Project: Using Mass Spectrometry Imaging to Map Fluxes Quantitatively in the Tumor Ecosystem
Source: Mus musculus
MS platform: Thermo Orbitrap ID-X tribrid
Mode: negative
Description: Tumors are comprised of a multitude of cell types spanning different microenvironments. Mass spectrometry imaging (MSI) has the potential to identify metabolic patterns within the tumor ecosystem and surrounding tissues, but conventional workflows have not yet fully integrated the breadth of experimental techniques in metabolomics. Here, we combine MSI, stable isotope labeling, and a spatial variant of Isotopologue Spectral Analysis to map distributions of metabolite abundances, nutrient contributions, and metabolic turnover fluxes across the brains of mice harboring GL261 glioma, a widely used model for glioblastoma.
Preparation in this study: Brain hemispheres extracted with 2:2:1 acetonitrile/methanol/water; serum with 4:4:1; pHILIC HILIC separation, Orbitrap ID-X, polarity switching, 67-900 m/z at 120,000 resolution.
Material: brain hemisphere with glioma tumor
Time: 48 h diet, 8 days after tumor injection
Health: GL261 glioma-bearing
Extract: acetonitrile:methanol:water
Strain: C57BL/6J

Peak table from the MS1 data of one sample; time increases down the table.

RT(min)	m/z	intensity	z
14.30	117.056	1.4e3	-
14.33	374.879	1.3e4	-
14.33	178.051	5.2e3	-
14.33	154.960	2.6e3	-
14.33	96.960	2.4e3	-
14.33	118.009	2.4e3	-
14.33	179.056	2.3e3	-
14.33	100.040	2.2e3	-
14.33	109.041	2.0e3	-
14.37	191.020	1.6e4	-
14.37	176.961	7.5e3	-
14.37	124.040	3.2e3	-
14.37	125.024	1.5e3	-
14.37	131.035	1.5e3	-
14.40	138.935	4.0e3	-
14.40	571.832	2.2e3	-
14.40	149.047	1.7e3	-
14.40	114.020	1.7e3	-
14.40	130.051	1.7e3	-
14.43	95.980	7.8e3	-
14.43	74.025	2.9e3	-
14.43	179.056	2.0e3	-
14.47	195.906	7.4e3	-
14.47	87.009	6.0e3	-
14.47	272.883	5.6e3	-
14.47	157.123	5.3e3	-
14.47	175.960	5.3e3	-
14.47	172.958	4.2e3	-
14.47	114.934	2.9e3	-
14.47	403.832	2.1e3	-
14.47	192.911	2.0e3	-
14.47	94.030	2.0e3	-
14.47	77.970	1.9e3	-
14.47	94.001	1.9e3	-
14.47	275.882	1.6e3	-
14.47	127.015	1.4e3	-
14.50	134.047	5.7e3	-
14.50	90.028	3.2e3	-
14.50	88.988	2.8e3	-
14.50	75.009	2.3e3	-
14.50	117.019	2.3e3	-
14.50	82.030	1.8e3	-
14.50	91.030	1.8e3	-
14.53	107.934	3.6e3	-
14.53	75.962	3.3e3	-
14.53	96.970	2.9e3	-
14.53	116.035	2.3e3	-
14.57	548.867	1.4e4	1
14.57	87.009	6.0e3	-
14.57	98.025	5.9e3	-
14.57	572.824	3.0e3	-
14.57	550.844	2.9e3	-
14.57	120.972	2.7e3	-
14.57	172.970	1.7e3	-
14.57	143.035	1.5e3	-
14.60	216.922	3.2e3	-
14.63	93.000	7.1e3	-
14.63	96.977	4.3e3	-
14.63	116.959	2.7e3	-
14.67	234.920	6.0e3	-
14.67	350.914	5.1e3	-
14.67	234.932	2.2e3	-
14.70	76.969	6.5e3	-
14.70	90.028	3.4e3	-
14.70	75.009	2.8e3	-
14.70	125.900	2.7e3	-
14.70	97.041	2.7e3	-
14.70	74.991	1.8e3	-
14.70	171.102	1.6e3	-
14.74	91.021	2.0e4	-
14.74	144.975	6.7e3	-
14.74	175.960	5.3e3	-
14.74	75.962	3.7e3	-
14.74	115.040	2.8e3	-
14.74	100.040	2.5e3	-
14.74	88.988	2.4e3	-
14.74	116.035	2.2e3	-
14.74	179.056	2.0e3	-
14.74	169.098	2.0e3	-
14.74	143.108	1.8e3	-
14.74	648.823	1.7e3	-
14.74	157.087	1.5e3	-
14.77	95.980	7.9e3	-
14.77	134.047	6.0e3	-
14.77	94.990	5.0e3	-
14.80	94.993	2.7e4	-
14.80	99.020	4.1e3	-
14.80	121.029	3.6e3	-
14.80	74.025	3.5e3	-
14.80	121.041	3.3e3	-
14.80	96.970	3.0e3	-
14.80	118.009	2.4e3	-
14.80	82.030	2.3e3	-
14.83	128.035	1.3e4	-
14.83	116.928	8.1e3	-
14.83	96.977	5.1e3	-
14.83	107.934	3.7e3	-
14.83	746.812	1.8e3	-
14.87	135.045	3.0e3	-
14.87	162.982	2.1e3	-
14.87	111.056	1.5e3	-
14.90	83.025	7.1e3	-
14.90	98.025	6.0e3	-
14.90	157.123	5.0e3	-
14.90	154.960	3.1e3	-
14.90	116.959	3.0e3	-
14.90	166.957	2.9e3	-
14.90	179.056	2.5e3	-
14.90	82.030	2.3e3	-
14.90	200.953	2.3e3	-
14.90	96.009	2.0e3	-
14.90	154.947	1.8e3	-
14.90	172.970	1.8e3	-
14.93	87.009	6.7e3	-
14.93	85.030	4.2e3	-
14.93	120.972	3.3e3	-
14.93	90.028	2.9e3	-
14.93	77.970	1.8e3	-
14.93	94.030	1.8e3	-
14.93	130.051	1.6e3	-
14.93	91.030	1.4e3	-
14.97	80.965	3.3e3	-
14.97	86.025	1.9e3	-
15.00	144.975	6.7e3	-
15.00	92.025	5.9e3	-
15.00	134.047	5.9e3	-
15.00	158.950	4.3e3	-
15.00	87.045	2.5e3	-
15.00	143.035	1.5e3	-
15.00	113.035	1.5e3	-
15.03	96.977	4.9e3	-
15.03	125.900	3.3e3	-
15.03	102.056	2.9e3	-
15.03	97.041	2.7e3	-
15.03	111.020	2.3e3	-
15.03	116.964	1.4e3	-
15.07	526.885	1.2e4	-
15.07	194.906	6.5e3	-
15.07	96.960	3.3e3	-
15.07	96.970	2.9e3	-
15.07	115.040	2.8e3	-
15.07	116.959	2.8e3	-
15.07	118.009	2.1e3	-
15.07	149.047	1.6e3	-
15.07	114.936	1.5e3	-
15.10	191.020	1.2e4	-
15.10	142.051	2.3e3	-
15.10	724.830	2.3e3	-
15.13	93.000	7.0e3	-
15.13	86.025	1.9e3	-
15.17	117.019	1.9e3	-
15.17	130.051	1.8e3	-
15.20	350.914	5.0e3	-
15.20	216.922	2.8e3	-
15.20	118.009	2.8e3	-
15.20	162.982	2.0e3	-
15.23	98.025	5.2e3	-
15.23	115.040	2.2e3	-
15.23	109.041	2.0e3	-
15.23	179.056	1.8e3	-
15.27	191.020	1.1e4	-
15.27	134.047	5.6e3	-
15.27	75.009	3.0e3	-
15.27	102.056	2.6e3	-
15.27	97.041	2.6e3	-
15.27	93.009	2.2e3	-
15.27	120.972	2.1e3	-
15.30	166.054	7.4e3	-
15.30	76.969	6.8e3	-
15.30	121.029	3.8e3	-
15.30	154.960	2.8e3	-
15.30	200.953	1.9e3	-
15.30	87.045	1.9e3	-
15.33	116.928	2.1e4	-
15.33	549.849	2.3e3	-
15.33	82.030	2.2e3	-
15.33	149.047	1.5e3	-
15.37	99.926	4.0e3	-
15.37	99.020	3.8e3	-
15.37	74.025	3.0e3	-
15.37	117.929	2.3e3	-
15.37	116.959	2.3e3	-
15.37	109.041	2.3e3	-
15.37	86.025	1.5e3	-
15.40	191.020	1.2e4	-
15.40	95.980	7.6e3	-
15.40	93.019	6.8e3	-
15.40	157.123	6.2e3	-
15.40	125.900	4.0e3	-
15.40	85.029	3.8e3	-
15.40	75.009	3.4e3	-
15.40	154.960	3.1e3	-
15.40	120.972	2.6e3	-
15.40	88.988	2.3e3	-
15.40	116.072	2.1e3	-
15.40	94.030	1.9e3	-
15.40	165.040	1.5e3	-
15.43	176.961	6.7e3	-
15.43	178.051	4.7e3	-
15.43	550.830	2.5e3	-
